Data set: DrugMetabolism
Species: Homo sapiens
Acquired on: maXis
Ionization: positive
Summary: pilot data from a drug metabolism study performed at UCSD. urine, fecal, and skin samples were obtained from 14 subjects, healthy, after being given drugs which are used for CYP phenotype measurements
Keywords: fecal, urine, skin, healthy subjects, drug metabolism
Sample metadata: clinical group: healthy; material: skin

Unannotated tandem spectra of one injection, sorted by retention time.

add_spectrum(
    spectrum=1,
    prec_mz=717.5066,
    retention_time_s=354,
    data=[
    (101.091,280),
    (115.071,270),
    (117.086,737),
    (157.101,399),
    (157.118,380),
    (175.130,804),
    (186.123,855),
    (215.144,999),
    (233.172,452),
    (244.163,703),
    (273.187,647),
    (302.207,387),
    (331.227,201),
    (389.251,293),
    (418.289,189),
    (447.294,442),
    (505.335,509),
    (563.372,403),
    (621.418,222),
    (679.458,221),
    (715.522,428),
    (717.511,297)
]
)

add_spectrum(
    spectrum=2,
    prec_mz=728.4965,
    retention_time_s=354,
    data=[
    (99.074,21),
    (101.090,27),
    (108.080,33),
    (117.088,88),
    (137.102,25),
    (157.119,33),
    (175.131,43),
    (186.122,38),
    (195.143,22),
    (215.141,50),
    (233.174,36),
    (244.167,25),
    (273.185,31),
    (337.105,190),
    (338.105,27),
    (389.258,24),
    (724.474,24),
    (724.970,67),
    (725.474,45),
    (726.015,54),
    (726.525,49),
    (728.497,999)
]
)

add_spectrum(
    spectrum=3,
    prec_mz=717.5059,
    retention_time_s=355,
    data=[
    (81.024,212),
    (99.075,257),
    (101.091,319),
    (117.087,545),
    (157.100,234),
    (175.129,531),
    (186.121,999),
    (215.143,660),
    (233.177,344),
    (244.163,715),
    (273.185,637),
    (302.208,334),
    (313.196,200),
    (331.224,276),
    (389.254,353),
    (447.292,499),
    (505.334,336),
    (563.379,338),
    (621.419,354),
    (679.454,201),
    (715.519,271),
    (717.505,188)
]
)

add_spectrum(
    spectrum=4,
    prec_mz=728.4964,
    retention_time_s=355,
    data=[
    (81.025,15),
    (101.091,19),
    (117.087,31),
    (137.102,17),
    (159.133,23),
    (175.131,46),
    (186.121,39),
    (215.145,24),
    (233.173,19),
    (244.164,14),
    (302.713,17),
    (337.104,53),
    (389.252,19),
    (447.294,15),
    (621.420,14),
    (724.455,17),
    (724.964,49),
    (725.475,38),
    (726.018,45),
    (726.481,15),
    (726.528,41),
    (728.497,999)
]
)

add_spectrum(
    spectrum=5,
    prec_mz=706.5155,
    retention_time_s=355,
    data=[
    (87.038,148),
    (99.075,204),
    (101.090,135),
    (108.081,740),
    (115.070,486),
    (117.086,992),
    (137.104,445),
    (157.119,303),
    (159.136,134),
    (166.125,584),
    (175.131,944),
    (195.145,270),
    (204.153,547),
    (233.173,999),
    (262.194,521),
    (291.216,407),
    (320.238,143),
    (365.134,135),
    (367.271,200),
    (425.313,130),
    (702.955,299),
    (703.455,332)
]
)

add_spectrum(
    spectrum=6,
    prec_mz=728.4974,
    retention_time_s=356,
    data=[
    (99.077,13),
    (108.081,21),
    (117.087,30),
    (137.105,14),
    (159.135,13),
    (175.130,37),
    (186.120,20),
    (215.142,21),
    (233.175,15),
    (244.166,20),
    (273.190,17),
    (302.209,17),
    (360.249,13),
    (505.335,18),
    (563.383,13),
    (679.469,12),
    (717.504,18),
    (724.968,42),
    (725.472,16),
    (725.528,15),
    (726.532,24),
    (728.497,999)
]
)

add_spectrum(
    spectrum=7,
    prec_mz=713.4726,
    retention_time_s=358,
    data=[
    (115.071,77),
    (117.087,184),
    (157.122,55),
    (159.135,76),
    (185.113,213),
    (186.122,93),
    (207.143,69),
    (215.145,114),
    (233.173,85),
    (273.184,71),
    (302.209,54),
    (331.207,70),
    (387.241,61),
    (445.276,60),
    (503.320,61),
    (505.332,57),
    (563.373,64),
    (621.416,103),
    (710.460,69),
    (710.999,57),
    (711.505,141),
    (713.474,999)
]
)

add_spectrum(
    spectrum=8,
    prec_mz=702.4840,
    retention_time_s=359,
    data=[
    (81.023,322),
    (87.039,999),
    (101.092,626),
    (115.070,174),
    (117.086,861),
    (133.080,163),
    (159.140,282),
    (175.132,275),
    (200.120,699),
    (203.121,257),
    (229.141,402),
    (233.176,510),
    (258.167,257),
    (261.171,185),
    (291.215,174),
    (293.204,163),
    (295.210,163),
    (417.251,467),
    (447.296,195),
    (621.410,286),
    (699.491,405),
    (700.536,383)
]
)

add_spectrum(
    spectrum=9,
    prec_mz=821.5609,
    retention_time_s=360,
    data=[
    (101.092,19),
    (117.086,48),
    (133.084,25),
    (157.122,20),
    (227.198,213),
    (228.199,50),
    (233.168,30),
    (255.232,77),
    (291.215,21),
    (351.213,22),
    (365.130,19),
    (411.371,23),
    (484.330,22),
    (670.514,21),
    (817.574,27),
    (817.657,28),
    (818.539,57),
    (818.611,34),
    (819.081,174),
    (819.531,79),
    (819.585,261),
    (821.560,999)
]
)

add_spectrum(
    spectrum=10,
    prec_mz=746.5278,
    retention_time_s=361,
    data=[
    (101.091,232),
    (115.071,230),
    (117.085,337),
    (157.102,220),
    (157.117,260),
    (159.134,196),
    (175.129,810),
    (186.121,381),
    (215.144,409),
    (233.170,170),
    (244.162,263),
    (273.186,398),
    (291.218,179),
    (302.208,191),
    (389.251,223),
    (447.296,340),
    (505.332,375),
    (621.417,133),
    (622.422,136),
    (737.505,200),
    (743.560,184),
    (744.843,999)
]
)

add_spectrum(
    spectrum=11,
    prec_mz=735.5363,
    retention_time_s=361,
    data=[
    (87.037,138),
    (99.075,360),
    (101.091,132),
    (108.081,243),
    (117.087,508),
    (137.102,366),
    (157.117,157),
    (159.136,174),
    (166.125,261),
    (175.130,999),
    (195.146,172),
    (204.151,521),
    (233.174,963),
    (262.195,446),
    (291.215,396),
    (320.237,113),
    (349.259,158),
    (425.310,129),
    (732.811,116),
    (733.138,162),
    (733.544,557),
    (735.528,111)
]
)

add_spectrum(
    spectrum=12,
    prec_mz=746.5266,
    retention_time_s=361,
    data=[
    (99.075,448),
    (101.090,249),
    (115.070,262),
    (117.087,999),
    (157.100,500),
    (157.120,301),
    (175.129,739),
    (186.123,888),
    (215.144,711),
    (233.175,426),
    (244.166,820),
    (273.187,846),
    (291.218,304),
    (302.209,573),
    (331.230,399),
    (389.258,295),
    (447.294,616),
    (505.333,596),
    (563.376,388),
    (621.417,457),
    (679.460,334),
    (744.843,891)
]
)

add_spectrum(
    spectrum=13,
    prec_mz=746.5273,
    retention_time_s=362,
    data=[
    (81.024,227),
    (99.075,256),
    (101.091,328),
    (117.087,746),
    (157.101,235),
    (159.135,244),
    (175.130,559),
    (185.116,264),
    (186.121,897),
    (215.143,999),
    (233.172,540),
    (244.163,546),
    (273.186,777),
    (302.209,651),
    (331.227,414),
    (389.255,349),
    (447.293,499),
    (505.333,343),
    (563.380,372),
    (621.419,345),
    (679.461,299),
    (744.841,948)
]
)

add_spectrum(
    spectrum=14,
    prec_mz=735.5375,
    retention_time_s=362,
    data=[
    (87.038,197),
    (99.075,303),
    (101.090,313),
    (108.081,567),
    (115.071,203),
    (117.086,999),
    (137.104,358),
    (157.119,354),
    (159.133,146),
    (166.124,440),
    (175.130,853),
    (195.147,200),
    (204.151,653),
    (224.167,162),
    (233.173,997),
    (262.195,302),
    (291.218,530),
    (349.259,179),
    (425.314,186),
    (483.360,142),
    (732.801,149),
    (733.545,278)
]
)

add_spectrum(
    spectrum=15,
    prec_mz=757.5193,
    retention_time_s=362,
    data=[
    (99.074,15),
    (101.090,10),
    (115.073,11),
    (117.085,36),
    (157.099,11),
    (157.121,17),
    (159.137,17),
    (175.130,24),
    (186.123,18),
    (215.142,17),
    (233.176,26),
    (244.163,19),
    (255.229,25),
    (273.182,14),
    (302.206,14),
    (505.332,16),
    (563.382,11),
    (679.460,12),
    (754.537,16),
    (755.038,59),
    (755.545,48),
    (757.517,999)
]
)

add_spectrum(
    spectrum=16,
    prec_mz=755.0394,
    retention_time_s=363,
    data=[
    (99.076,419),
    (117.087,644),
    (159.135,507),
    (175.129,576),
    (177.110,461),
    (186.122,511),
    (215.142,713),
    (233.176,400),
    (244.166,999),
    (255.229,518),
    (302.206,454),
    (447.298,473),
    (505.328,454),
    (621.415,374),
    (621.446,366),
    (679.473,328),
    (737.499,419),
    (738.506,389),
    (751.547,450),
    (752.535,335),
    (753.487,755),
    (755.043,987)
]
)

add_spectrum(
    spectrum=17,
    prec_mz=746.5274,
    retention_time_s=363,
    data=[
    (99.075,279),
    (101.091,297),
    (117.086,759),
    (157.101,329),
    (157.117,238),
    (159.136,295),
    (175.130,492),
    (186.121,843),
    (215.143,927),
    (233.173,475),
    (244.164,999),
    (273.186,922),
    (302.208,529),
    (331.225,300),
    (360.251,237),
    (389.256,409),
    (447.293,383),
    (505.335,342),
    (563.377,290),
    (621.415,246),
    (679.460,324),
    (744.847,584)
]
)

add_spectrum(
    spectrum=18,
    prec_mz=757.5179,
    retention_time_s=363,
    data=[
    (99.072,8),
    (117.085,21),
    (157.098,18),
    (157.120,8),
    (159.135,12),
    (175.132,16),
    (186.122,22),
    (215.143,11),
    (233.176,12),
    (244.167,13),
    (255.232,19),
    (302.209,9),
    (389.247,11),
    (505.347,9),
    (563.374,10),
    (679.459,10),
    (737.505,10),
    (754.497,10),
    (754.537,9),
    (755.041,53),
    (755.544,57),
    (757.518,999)
]
)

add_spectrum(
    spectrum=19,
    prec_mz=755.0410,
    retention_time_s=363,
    data=[
    (99.074,212),
    (115.071,212),
    (117.088,517),
    (157.117,209),
    (175.130,351),
    (186.122,338),
    (206.138,212),
    (215.144,354),
    (217.176,204),
    (244.162,222),
    (255.231,439),
    (302.205,214),
    (305.869,212),
    (389.249,254),
    (447.294,300),
    (505.333,281),
    (563.369,455),
    (621.414,313),
    (737.519,367),
    (746.523,206),
    (753.488,445),
    (755.038,999)
]
)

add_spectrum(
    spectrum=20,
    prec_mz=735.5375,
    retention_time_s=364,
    data=[
    (87.038,158),
    (99.076,251),
    (101.090,223),
    (108.080,465),
    (115.071,334),
    (117.086,693),
    (137.103,398),
    (157.119,213),
    (159.133,111),
    (166.125,389),
    (175.130,999),
    (195.148,177),
    (204.153,589),
    (233.173,883),
    (262.194,376),
    (291.217,418),
    (291.718,119),
    (320.238,134),
    (349.258,137),
    (367.270,100),
    (407.298,105),
    (425.311,161)
]
)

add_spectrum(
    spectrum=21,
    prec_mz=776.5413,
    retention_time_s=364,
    data=[
    (81.024,300),
    (99.074,368),
    (101.089,267),
    (117.086,639),
    (133.082,383),
    (137.103,289),
    (157.101,263),
    (157.118,440),
    (175.131,570),
    (185.112,280),
    (186.122,580),
    (215.145,513),
    (227.199,622),
    (233.173,436),
    (244.164,999),
    (255.229,388),
    (273.185,837),
    (302.206,583),
    (331.727,300),
    (506.340,278),
    (746.526,357),
    (773.533,305)
]
)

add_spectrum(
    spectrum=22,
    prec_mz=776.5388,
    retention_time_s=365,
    data=[
    (101.088,373),
    (117.087,447),
    (159.136,519),
    (175.132,599),
    (186.124,531),
    (215.141,584),
    (217.177,492),
    (227.199,999),
    (233.172,394),
    (244.166,769),
    (255.230,480),
    (273.185,468),
    (302.207,468),
    (331.223,441),
    (360.244,391),
    (389.248,486),
    (447.289,629),
    (505.331,462),
    (563.379,534),
    (621.418,459),
    (679.462,447),
    (773.558,409)
]
)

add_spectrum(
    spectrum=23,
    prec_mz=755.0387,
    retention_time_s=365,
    data=[
    (117.086,625),
    (133.085,313),
    (157.119,294),
    (159.133,599),
    (175.129,538),
    (215.145,360),
    (217.171,334),
    (233.172,694),
    (255.235,425),
    (273.185,352),
    (302.207,283),
    (331.231,280),
    (337.101,414),
    (389.261,502),
    (447.289,382),
    (563.374,367),
    (621.408,334),
    (751.529,313),
    (752.561,469),
    (753.060,338),
    (753.482,836),
    (755.034,999)
]
)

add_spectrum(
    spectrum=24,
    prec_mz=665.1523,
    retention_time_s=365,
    data=[
    (87.039,219),
    (99.076,179),
    (108.082,654),
    (115.072,154),
    (117.086,999),
    (133.081,146),
    (137.104,323),
    (157.120,171),
    (159.133,154),
    (166.124,123),
    (175.129,761),
    (195.146,151),
    (204.155,113),
    (233.174,544),
    (262.196,89),
    (291.217,129),
    (309.225,134),
    (359.032,113),
    (429.087,225),
    (643.585,92),
    (662.443,216),
    (663.462,311)
]
)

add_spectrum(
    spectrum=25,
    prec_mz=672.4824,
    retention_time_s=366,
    data=[
    (81.023,309),
    (99.074,426),
    (108.081,800),
    (117.085,999),
    (137.103,955),
    (157.121,419),
    (159.134,618),
    (166.125,532),
    (175.128,711),
    (195.145,803),
    (195.800,405),
    (215.143,292),
    (224.168,343),
    (233.175,968),
    (253.842,433),
    (302.208,261),
    (389.251,381),
    (447.294,446),
    (505.337,494),
    (669.440,330),
    (669.949,426),
    (670.455,295)
]
)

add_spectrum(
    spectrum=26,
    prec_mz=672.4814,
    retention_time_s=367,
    data=[
    (99.075,311),
    (101.090,403),
    (108.081,420),
    (115.070,537),
    (117.085,714),
    (137.104,999),
    (157.124,229),
    (159.133,316),
    (166.126,650),
    (175.130,744),
    (186.124,193),
    (195.146,323),
    (204.156,243),
    (206.136,266),
    (215.147,198),
    (224.166,203),
    (233.175,511),
    (279.195,193),
    (447.293,313),
    (669.456,283),
    (669.948,292),
    (670.943,219)
]
)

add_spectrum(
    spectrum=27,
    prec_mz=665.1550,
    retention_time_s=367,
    data=[
    (99.078,138),
    (101.090,222),
    (108.081,452),
    (115.070,243),
    (117.087,840),
    (137.102,442),
    (157.121,212),
    (166.125,486),
    (175.131,999),
    (204.148,105),
    (233.173,397),
    (262.203,104),
    (291.218,267),
    (294.219,102),
    (367.266,111),
    (407.298,101),
    (423.361,229),
    (662.492,117),
    (662.768,118),
    (663.111,170),
    (663.451,178),
    (663.514,178)
]
)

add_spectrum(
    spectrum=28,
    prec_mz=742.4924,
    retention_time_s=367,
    data=[
    (99.075,66),
    (101.093,79),
    (115.072,96),
    (117.086,226),
    (159.133,76),
    (166.127,82),
    (175.132,158),
    (186.121,109),
    (215.143,162),
    (233.174,207),
    (244.166,69),
    (291.216,76),
    (387.233,62),
    (503.322,65),
    (505.334,127),
    (563.373,65),
    (737.504,71),
    (739.571,370),
    (740.017,96),
    (740.534,96),
    (740.576,105),
    (742.493,999)
]
)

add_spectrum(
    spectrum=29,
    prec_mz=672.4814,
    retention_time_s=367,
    data=[
    (81.023,243),
    (99.076,332),
    (101.091,636),
    (108.081,999),
    (115.069,390),
    (117.086,994),
    (137.103,612),
    (157.118,292),
    (166.127,410),
    (175.132,848),
    (186.121,400),
    (195.148,249),
    (195.802,378),
    (215.146,504),
    (233.173,763),
    (234.177,223),
    (244.164,262),
    (253.847,276),
    (273.187,275),
    (291.214,283),
    (349.257,228),
    (447.293,448)
]
)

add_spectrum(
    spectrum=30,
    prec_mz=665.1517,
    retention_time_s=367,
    data=[
    (87.037,185),
    (99.075,224),
    (108.082,431),
    (115.072,169),
    (117.086,999),
    (118.088,105),
    (137.103,289),
    (157.118,131),
    (159.133,106),
    (166.123,242),
    (175.130,674),
    (176.134,97),
    (224.169,108),
    (233.175,257),
    (291.219,195),
    (367.266,96),
    (423.359,195),
    (661.345,103),
    (661.943,102),
    (662.363,191),
    (663.456,186),
    (663.506,145)
]
)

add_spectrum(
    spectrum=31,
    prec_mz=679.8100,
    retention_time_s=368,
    data=[
    (108.081,278),
    (117.085,513),
    (133.083,301),
    (159.137,385),
    (175.130,365),
    (215.143,307),
    (247.829,628),
    (267.180,446),
    (273.189,449),
    (302.206,374),
    (337.110,588),
    (365.136,999),
    (366.132,431),
    (438.289,553),
    (438.785,333),
    (447.291,310),
    (467.311,365),
    (505.330,675),
    (537.433,414),
    (603.451,281),
    (676.786,443),
    (677.491,582)
]
)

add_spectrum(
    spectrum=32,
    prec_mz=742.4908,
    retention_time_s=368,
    data=[
    (81.024,58),
    (101.089,85),
    (115.070,60),
    (117.086,73),
    (137.104,60),
    (157.115,112),
    (159.136,86),
    (166.123,72),
    (175.130,97),
    (217.181,83),
    (224.169,58),
    (233.174,53),
    (262.199,78),
    (273.178,54),
    (291.212,65),
    (447.295,61),
    (679.452,54),
    (737.491,69),
    (739.567,418),
    (740.027,72),
    (740.564,179),
    (742.496,999)
]
)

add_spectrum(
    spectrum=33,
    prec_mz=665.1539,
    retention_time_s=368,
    data=[
    (99.075,253),
    (101.089,215),
    (108.080,447),
    (115.070,207),
    (117.086,819),
    (118.088,103),
    (137.102,379),
    (157.120,189),
    (159.137,214),
    (166.125,174),
    (175.130,999),
    (176.133,102),
    (204.152,215),
    (217.179,110),
    (233.173,569),
    (291.216,212),
    (349.261,166),
    (423.360,146),
    (661.450,132),
    (661.948,103),
    (662.446,120),
    (663.469,166)
]
)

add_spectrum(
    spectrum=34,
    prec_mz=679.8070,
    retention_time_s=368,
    data=[
    (81.024,396),
    (159.136,838),
    (175.127,707),
    (186.122,503),
    (217.178,456),
    (228.813,389),
    (233.175,553),
    (247.826,607),
    (248.166,476),
    (267.176,503),
    (337.107,999),
    (365.137,956),
    (380.244,456),
    (389.255,523),
    (409.273,412),
    (438.290,818),
    (447.293,557),
    (467.318,583),
    (505.332,500),
    (554.872,463),
    (603.442,436),
    (677.491,821)
]
)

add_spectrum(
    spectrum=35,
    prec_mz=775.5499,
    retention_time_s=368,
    data=[
    (99.074,295),
    (101.090,355),
    (115.070,261),
    (117.089,399),
    (175.130,754),
    (177.113,322),
    (186.122,999),
    (215.144,456),
    (227.198,915),
    (233.171,245),
    (244.166,563),
    (255.232,553),
    (273.185,456),
    (302.212,432),
    (418.296,292),
    (505.330,302),
    (621.415,295),
    (772.512,546),
    (772.601,295),
    (773.523,332),
    (773.565,469),
    (775.560,831)
]
)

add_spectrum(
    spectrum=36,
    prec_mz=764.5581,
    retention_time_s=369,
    data=[
    (87.039,274),
    (99.074,205),
    (101.090,297),
    (103.067,167),
    (108.081,205),
    (115.073,197),
    (117.087,999),
    (137.103,599),
    (146.109,201),
    (157.118,222),
    (159.137,225),
    (175.131,920),
    (224.169,227),
    (227.199,225),
    (233.172,920),
    (255.229,306),
    (262.194,342),
    (291.216,364),
    (349.257,222),
    (760.557,406),
    (761.572,246),
    (762.514,169)
]
)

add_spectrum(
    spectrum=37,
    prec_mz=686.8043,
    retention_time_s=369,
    data=[
    (101.092,67),
    (108.080,111),
    (115.070,62),
    (117.087,234),
    (137.104,84),
    (157.119,52),
    (159.134,60),
    (166.124,102),
    (175.132,257),
    (233.173,133),
    (244.167,46),
    (563.376,50),
    (603.444,56),
    (683.432,71),
    (683.684,170),
    (683.926,64),
    (684.176,57),
    (684.463,56),
    (684.649,58),
    (684.955,58),
    (685.151,49),
    (686.802,999)
]
)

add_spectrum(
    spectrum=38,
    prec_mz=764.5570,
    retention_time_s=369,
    data=[
    (87.038,174),
    (99.074,243),
    (101.089,203),
    (108.081,360),
    (115.073,145),
    (117.087,825),
    (137.103,291),
    (157.118,163),
    (159.134,157),
    (166.126,362),
    (175.130,999),
    (204.153,320),
    (227.201,176),
    (233.173,943),
    (255.229,145),
    (262.195,253),
    (291.215,428),
    (291.719,115),
    (349.257,207),
    (367.270,173),
    (760.573,126),
    (761.569,122)
]
)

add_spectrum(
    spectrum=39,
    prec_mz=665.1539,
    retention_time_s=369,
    data=[
    (87.038,163),
    (99.075,286),
    (101.092,129),
    (108.081,517),
    (115.070,189),
    (117.087,999),
    (118.089,162),
    (135.098,121),
    (137.103,312),
    (157.118,180),
    (159.133,207),
    (166.125,239),
    (175.130,855),
    (204.153,145),
    (233.173,584),
    (291.212,226),
    (661.346,130),
    (661.423,185),
    (661.668,147),
    (662.420,110),
    (663.468,208),
    (663.521,132)
]
)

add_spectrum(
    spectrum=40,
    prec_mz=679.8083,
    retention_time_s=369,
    data=[
    (81.024,313),
    (99.074,309),
    (117.085,424),
    (157.118,307),
    (186.122,324),
    (233.169,272),
    (247.829,356),
    (248.163,290),
    (286.856,257),
    (306.207,247),
    (337.105,377),
    (365.137,999),
    (366.136,317),
    (380.246,240),
    (409.263,394),
    (409.775,236),
    (438.289,382),
    (447.292,431),
    (467.309,332),
    (496.328,234),
    (505.336,223),
    (677.495,750)
]
)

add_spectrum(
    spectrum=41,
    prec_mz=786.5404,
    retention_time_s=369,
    data=[
    (89.055,30),
    (108.082,19),
    (157.120,21),
    (175.132,42),
    (186.122,27),
    (227.195,45),
    (233.175,28),
    (255.232,27),
    (365.131,16),
    (505.340,21),
    (783.051,20),
    (783.595,151),
    (783.737,19),
    (783.870,53),
    (783.981,18),
    (784.054,47),
    (784.201,35),
    (784.533,76),
    (784.597,91),
    (784.954,16),
    (785.004,19),
    (786.538,999)
]
)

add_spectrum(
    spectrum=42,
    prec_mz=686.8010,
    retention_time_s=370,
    data=[
    (81.025,53),
    (99.076,44),
    (101.088,51),
    (115.072,44),
    (117.087,221),
    (133.081,44),
    (157.119,47),
    (159.131,38),
    (175.129,124),
    (233.174,67),
    (325.216,41),
    (367.268,59),
    (438.286,39),
    (603.442,63),
    (604.450,73),
    (621.418,50),
    (683.538,74),
    (683.683,109),
    (683.933,72),
    (684.192,71),
    (685.155,41),
    (686.801,999)
]
)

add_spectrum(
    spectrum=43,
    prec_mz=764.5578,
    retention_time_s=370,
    data=[
    (99.076,189),
    (108.080,365),
    (115.071,339),
    (117.086,684),
    (137.103,303),
    (157.117,335),
    (166.124,329),
    (175.130,999),
    (195.148,143),
    (204.152,457),
    (227.199,186),
    (233.173,956),
    (255.231,141),
    (262.193,328),
    (291.216,357),
    (309.224,106),
    (320.236,157),
    (367.264,156),
    (407.298,124),
    (425.315,110),
    (483.356,109),
    (761.563,94)
]
)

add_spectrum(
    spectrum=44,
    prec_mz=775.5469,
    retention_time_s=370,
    data=[
    (99.076,330),
    (101.089,263),
    (115.072,515),
    (117.087,990),
    (157.101,458),
    (175.129,727),
    (186.121,858),
    (215.143,837),
    (227.199,410),
    (233.174,487),
    (244.166,818),
    (273.188,999),
    (302.206,447),
    (302.710,268),
    (389.256,494),
    (447.296,608),
    (505.330,443),
    (563.379,505),
    (621.422,416),
    (677.439,263),
    (679.462,487),
    (737.502,280)
]
)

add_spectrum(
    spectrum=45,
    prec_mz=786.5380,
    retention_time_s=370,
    data=[
    (117.086,27),
    (175.128,17),
    (186.123,13),
    (215.150,20),
    (217.178,17),
    (227.198,27),
    (233.174,21),
    (255.233,15),
    (273.185,20),
    (337.106,21),
    (365.124,12),
    (621.414,14),
    (679.471,14),
    (777.548,15),
    (783.537,76),
    (783.595,125),
    (783.888,32),
    (784.068,50),
    (784.188,19),
    (784.569,60),
    (784.855,17),
    (786.538,999)
]
)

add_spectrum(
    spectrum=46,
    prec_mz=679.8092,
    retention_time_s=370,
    data=[
    (99.075,183),
    (157.101,186),
    (159.136,250),
    (175.128,229),
    (186.117,194),
    (244.161,174),
    (247.826,156),
    (267.179,173),
    (337.105,221),
    (338.115,209),
    (351.225,242),
    (365.136,999),
    (366.139,194),
    (409.269,251),
    (438.290,336),
    (496.329,195),
    (496.830,195),
    (505.341,178),
    (525.347,277),
    (563.372,186),
    (603.437,207),
    (677.492,208)
]
)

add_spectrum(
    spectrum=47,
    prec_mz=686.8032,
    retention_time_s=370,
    data=[
    (99.076,54),
    (101.089,48),
    (108.079,115),
    (117.087,128),
    (133.081,45),
    (157.120,57),
    (159.137,52),
    (166.125,62),
    (175.132,171),
    (195.148,60),
    (217.178,40),
    (233.173,146),
    (291.214,58),
    (447.287,48),
    (483.354,38),
    (563.371,39),
    (603.442,85),
    (683.542,60),
    (683.687,44),
    (683.930,73),
    (684.469,41),
    (686.799,999)
]
)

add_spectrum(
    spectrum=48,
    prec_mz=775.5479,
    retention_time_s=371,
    data=[
    (99.075,469),
    (101.091,476),
    (115.071,396),
    (117.088,990),
    (157.100,255),
    (157.119,290),
    (159.135,309),
    (175.130,652),
    (185.113,299),
    (186.122,999),
    (215.143,903),
    (233.174,597),
    (244.163,893),
    (273.185,709),
    (302.208,633),
    (331.226,361),
    (389.260,327),
    (447.294,449),
    (505.334,342),
    (563.381,429),
    (621.416,290),
    (775.552,363)
]
)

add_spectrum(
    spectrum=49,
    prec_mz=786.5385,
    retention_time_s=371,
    data=[
    (117.086,24),
    (159.134,18),
    (175.129,21),
    (185.111,14),
    (186.122,17),
    (215.143,19),
    (227.200,28),
    (233.175,20),
    (244.162,17),
    (302.209,11),
    (365.146,13),
    (447.301,17),
    (505.344,14),
    (621.419,16),
    (783.044,11),
    (783.535,60),
    (783.594,59),
    (783.874,17),
    (784.061,61),
    (784.206,15),
    (784.561,41),
    (786.539,999)
]
)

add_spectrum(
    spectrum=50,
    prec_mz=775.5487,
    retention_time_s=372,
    data=[
    (81.024,260),
    (99.075,352),
    (101.091,422),
    (115.071,250),
    (117.086,748),
    (175.130,551),
    (186.122,946),
    (214.134,268),
    (215.144,999),
    (233.173,487),
    (244.165,889),
    (273.186,849),
    (302.207,679),
    (331.225,449),
    (389.257,277),
    (447.296,448),
    (505.333,330),
    (563.377,411),
    (621.418,339),
    (679.459,340),
    (737.505,238),
    (772.018,277)
]
)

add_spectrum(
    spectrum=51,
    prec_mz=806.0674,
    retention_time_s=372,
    data=[
    (117.086,678),
    (157.099,769),
    (157.120,379),
    (159.133,635),
    (175.131,999),
    (186.119,588),
    (206.137,353),
    (215.143,959),
    (233.174,442),
    (244.163,830),
    (273.188,715),
    (302.207,488),
    (389.254,936),
    (447.289,528),
    (505.339,597),
    (563.379,385),
    (621.413,365),
    (679.452,574),
    (737.507,577),
    (775.547,571),
    (776.060,502),
    (803.576,597)
]
)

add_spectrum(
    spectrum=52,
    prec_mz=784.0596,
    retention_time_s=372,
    data=[
    (81.024,121),
    (99.075,139),
    (101.090,123),
    (117.088,253),
    (157.100,136),
    (159.135,183),
    (175.133,243),
    (186.121,222),
    (217.174,123),
    (233.174,243),
    (291.218,138),
    (309.283,145),
    (331.226,171),
    (447.297,328),
    (505.328,183),
    (561.358,150),
    (563.375,238),
    (621.418,186),
    (679.456,133),
    (737.499,181),
    (781.580,235),
    (784.060,999)
]
)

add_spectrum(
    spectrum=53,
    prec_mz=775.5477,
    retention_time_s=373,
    data=[
    (99.075,303),
    (101.091,315),
    (115.070,283),
    (117.086,661),
    (157.118,406),
    (159.134,259),
    (175.131,480),
    (186.122,760),
    (215.143,868),
    (233.173,420),
    (244.164,957),
    (273.185,999),
    (302.206,640),
    (302.708,297),
    (331.227,272),
    (389.265,306),
    (447.296,403),
    (505.338,294),
    (563.375,299),
    (621.420,252),
    (772.019,373),
    (772.522,264)
]
)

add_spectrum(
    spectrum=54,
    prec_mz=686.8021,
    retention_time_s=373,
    data=[
    (99.076,47),
    (101.090,39),
    (108.080,54),
    (115.073,42),
    (117.086,157),
    (137.104,56),
    (157.121,42),
    (159.133,36),
    (166.126,40),
    (175.131,143),
    (233.173,77),
    (291.215,47),
    (349.257,38),
    (409.270,28),
    (425.309,38),
    (438.287,31),
    (483.350,28),
    (603.438,33),
    (683.523,28),
    (684.477,59),
    (684.974,48),
    (686.800,999)
]
)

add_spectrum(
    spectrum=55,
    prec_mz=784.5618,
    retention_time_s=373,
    data=[
    (99.076,256),
    (108.078,176),
    (115.071,161),
    (117.084,382),
    (159.133,195),
    (175.133,441),
    (186.122,230),
    (215.147,307),
    (233.176,264),
    (244.161,180),
    (273.180,163),
    (291.216,170),
    (365.136,284),
    (447.306,195),
    (505.333,251),
    (563.368,225),
    (621.411,200),
    (679.460,251),
    (737.500,165),
    (775.551,204),
    (781.574,150),
    (784.561,999)
]
)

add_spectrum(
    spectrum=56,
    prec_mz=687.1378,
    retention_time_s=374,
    data=[
    (87.039,48),
    (101.092,44),
    (108.080,109),
    (117.086,178),
    (137.102,40),
    (157.113,27),
    (166.124,52),
    (175.131,121),
    (176.135,32),
    (213.122,42),
    (233.174,84),
    (291.216,64),
    (367.270,31),
    (409.263,51),
    (438.290,37),
    (447.293,40),
    (496.325,29),
    (621.408,49),
    (684.462,40),
    (684.979,48),
    (685.482,54),
    (687.135,999)
]
)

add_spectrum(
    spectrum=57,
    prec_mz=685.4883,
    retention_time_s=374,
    data=[
    (99.075,316),
    (101.090,322),
    (108.082,601),
    (115.071,186),
    (117.086,999),
    (157.119,253),
    (159.134,435),
    (166.124,281),
    (173.113,236),
    (175.131,826),
    (186.121,275),
    (195.149,175),
    (233.172,513),
    (247.830,264),
    (291.219,346),
    (313.200,246),
    (380.246,160),
    (438.284,227),
    (447.289,169),
    (603.436,190),
    (683.547,221),
    (685.479,281)
]
)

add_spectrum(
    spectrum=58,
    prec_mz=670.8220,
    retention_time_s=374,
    data=[
    (87.037,201),
    (99.075,481),
    (108.080,557),
    (115.071,282),
    (117.086,802),
    (137.103,680),
    (157.118,312),
    (166.124,562),
    (175.130,999),
    (186.122,249),
    (195.146,224),
    (215.147,299),
    (224.167,238),
    (233.174,443),
    (244.165,188),
    (273.192,208),
    (291.217,264),
    (389.254,302),
    (447.295,348),
    (505.331,307),
    (563.381,246),
    (621.417,167)
]
)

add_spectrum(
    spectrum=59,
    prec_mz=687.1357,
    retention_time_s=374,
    data=[
    (99.075,90),
    (101.091,37),
    (108.082,107),
    (115.070,39),
    (117.085,263),
    (137.103,100),
    (157.118,51),
    (159.133,48),
    (166.126,86),
    (175.129,193),
    (195.145,59),
    (213.118,33),
    (217.178,34),
    (233.174,132),
    (291.216,60),
    (349.256,35),
    (467.312,46),
    (563.376,32),
    (684.464,78),
    (684.974,74),
    (685.463,72),
    (687.136,999)
]
)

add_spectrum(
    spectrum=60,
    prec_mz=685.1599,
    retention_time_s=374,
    data=[
    (87.039,330),
    (99.075,468),
    (101.090,315),
    (115.070,516),
    (117.086,999),
    (135.098,201),
    (137.099,372),
    (157.118,594),
    (159.136,221),
    (166.125,249),
    (175.131,808),
    (195.145,367),
    (213.118,385),
    (215.166,171),
    (224.168,196),
    (233.173,617),
    (291.219,543),
    (409.265,259),
    (603.442,252),
    (604.452,211),
    (679.455,226),
    (683.532,191)
]
)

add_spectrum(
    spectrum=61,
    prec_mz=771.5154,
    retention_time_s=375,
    data=[
    (115.071,114),
    (117.086,402),
    (157.119,134),
    (175.130,198),
    (185.113,178),
    (186.122,221),
    (206.140,115),
    (215.143,171),
    (227.199,133),
    (233.173,226),
    (244.166,178),
    (273.188,192),
    (302.205,133),
    (389.257,158),
    (445.277,118),
    (447.292,211),
    (503.319,114),
    (505.334,247),
    (563.377,247),
    (621.419,209),
    (679.458,171),
    (771.512,999)
]
)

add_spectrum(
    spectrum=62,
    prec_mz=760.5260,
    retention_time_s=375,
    data=[
    (87.039,301),
    (99.075,318),
    (101.091,389),
    (108.080,481),
    (115.070,510),
    (117.087,913),
    (137.101,515),
    (157.118,522),
    (159.133,177),
    (166.124,243),
    (175.130,999),
    (200.120,281),
    (204.152,253),
    (229.141,269),
    (233.172,616),
    (234.177,163),
    (262.193,307),
    (291.215,433),
    (349.253,193),
    (756.528,243),
    (757.023,217),
    (757.502,276)
]
)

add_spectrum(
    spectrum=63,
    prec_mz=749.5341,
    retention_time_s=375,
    data=[
    (87.035,346),
    (101.090,193),
    (108.082,265),
    (115.073,132),
    (117.087,999),
    (133.083,206),
    (137.101,247),
    (159.138,243),
    (166.122,518),
    (175.129,645),
    (176.128,139),
    (195.147,343),
    (204.154,126),
    (215.141,141),
    (227.206,160),
    (233.172,280),
    (255.228,162),
    (262.194,200),
    (291.206,123),
    (745.843,240),
    (746.190,227),
    (746.585,133)
]
)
